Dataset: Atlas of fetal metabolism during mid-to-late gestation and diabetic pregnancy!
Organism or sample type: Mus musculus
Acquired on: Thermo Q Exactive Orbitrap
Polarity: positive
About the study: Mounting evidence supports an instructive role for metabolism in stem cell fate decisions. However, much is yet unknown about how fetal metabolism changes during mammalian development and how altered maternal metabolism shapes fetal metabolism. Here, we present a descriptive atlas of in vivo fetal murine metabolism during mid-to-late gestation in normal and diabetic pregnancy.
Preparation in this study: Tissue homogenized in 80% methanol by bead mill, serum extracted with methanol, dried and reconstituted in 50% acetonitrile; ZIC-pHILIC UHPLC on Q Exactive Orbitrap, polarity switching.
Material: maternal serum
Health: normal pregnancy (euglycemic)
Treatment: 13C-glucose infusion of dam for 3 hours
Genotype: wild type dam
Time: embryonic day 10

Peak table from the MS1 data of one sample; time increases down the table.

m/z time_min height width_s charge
114.079 3.89 1.2e5 13 -
334.158 3.89 1.2e5 42 -
114.098 3.89 8.1e4 16 -
114.070 3.89 6.8e4 29 -
136.048 3.89 6.8e4 32 -
114.069 3.89 5.9e4 29 -
114.062 3.89 5.7e4 19 -
158.138 3.89 5.3e4 32 -
115.086 3.89 3.7e4 13 -
114.083 3.89 3.3e4 25 -
174.058 3.89 2.1e4 54 -
351.123 3.89 2.1e4 32 -
352.196 3.89 1.9e4 16 -
156.065 3.89 1.9e4 54 -
212.115 3.89 1.6e4 41 -
192.068 3.95 3.8e5 19 1
166.072 3.95 3.2e5 23 -
300.119 3.95 1.8e5 45 1
149.080 3.95 1.5e5 32 -
325.152 3.95 1.4e5 29 -
115.063 3.95 1.1e5 29 -
185.057 3.95 7.1e4 35 -
199.156 3.95 6.9e4 22 2
330.144 3.95 5.2e4 42 -
214.050 3.95 4.8e4 22 -
158.065 3.95 4.6e4 16 -
158.110 3.95 3.8e4 19 -
212.108 3.95 2.7e4 58 -
171.062 3.95 2.5e4 28 -
141.065 4.00 3.3e5 35 1
229.154 4.00 2.7e5 45 1
200.237 4.00 1.2e5 35 1
181.052 4.00 1.1e5 32 -
212.129 4.00 1.1e5 26 -
241.154 4.00 1.1e5 136 1
114.099 4.00 1.0e5 19 -
114.053 4.00 9.4e4 32 -
212.014 4.00 8.0e4 16 -
103.054 4.00 7.5e4 13 -
114.080 4.00 7.2e4 29 -
237.086 4.00 6.4e4 22 -
383.216 4.00 4.8e4 123 -
114.063 4.00 4.2e4 15 -
113.060 4.00 4.2e4 26 -
314.158 4.00 4.0e4 19 -
175.107 4.00 3.5e4 58 -
167.110 4.00 2.8e4 22 -
339.140 4.00 2.7e4 13 -
350.134 4.00 2.7e4 25 -
241.042 4.00 2.4e4 42 -
365.205 4.00 2.2e4 83 -
207.039 4.00 2.1e4 28 -
152.037 4.00 2.0e4 22 -
120.075 4.00 2.0e4 22 -
461.214 4.00 1.8e4 32 -
338.169 4.00 1.7e4 16 -
166.143 4.05 3.8e5 12 1
166.064 4.05 2.8e5 16 1
300.173 4.05 2.7e5 38 1
114.055 4.05 2.6e5 39 1
210.124 4.05 2.5e5 35 -
166.109 4.05 2.5e5 28 1
331.163 4.05 2.4e5 15 1
166.078 4.05 2.3e5 25 -
148.133 4.05 2.2e5 22 1
226.081 4.05 2.2e5 32 1
166.093 4.05 2.2e5 22 -
166.091 4.05 1.7e5 19 -
149.023 4.05 1.2e5 481 -
404.216 4.05 1.2e5 28 1
212.177 4.05 9.2e4 19 -
297.163 4.05 8.7e4 32 -
190.086 4.05 6.6e4 22 -
276.143 4.05 5.9e4 32 -
118.065 4.05 5.5e4 25 -
166.113 4.05 5.3e4 28 -
244.062 4.05 5.0e4 25 -
166.097 4.05 5.0e4 25 -
447.357 4.05 4.9e4 22 -
138.054 4.05 4.7e4 39 -
331.148 4.05 4.5e4 42 -
652.374 4.05 4.4e4 25 1
336.191 4.05 4.3e4 25 -
158.124 4.05 3.6e4 29 -
346.130 4.05 3.5e4 19 -
158.110 4.05 3.0e4 32 -
207.112 4.05 2.8e4 16 -
158.122 4.05 2.6e4 29 -
193.133 4.05 2.5e4 96 -
385.195 4.05 2.2e4 26 -
416.026 4.05 2.1e4 74 -
252.143 4.05 2.1e4 74 -
548.294 4.05 1.9e4 15 -
196.127 4.05 1.9e4 25 -
445.340 4.05 1.8e4 16 -
229.117 4.05 1.8e4 42 -
413.122 4.05 1.8e4 22 -
83.061 4.05 1.3e4 54 -
166.029 4.10 3.1e5 25 1
166.080 4.10 2.2e5 22 -
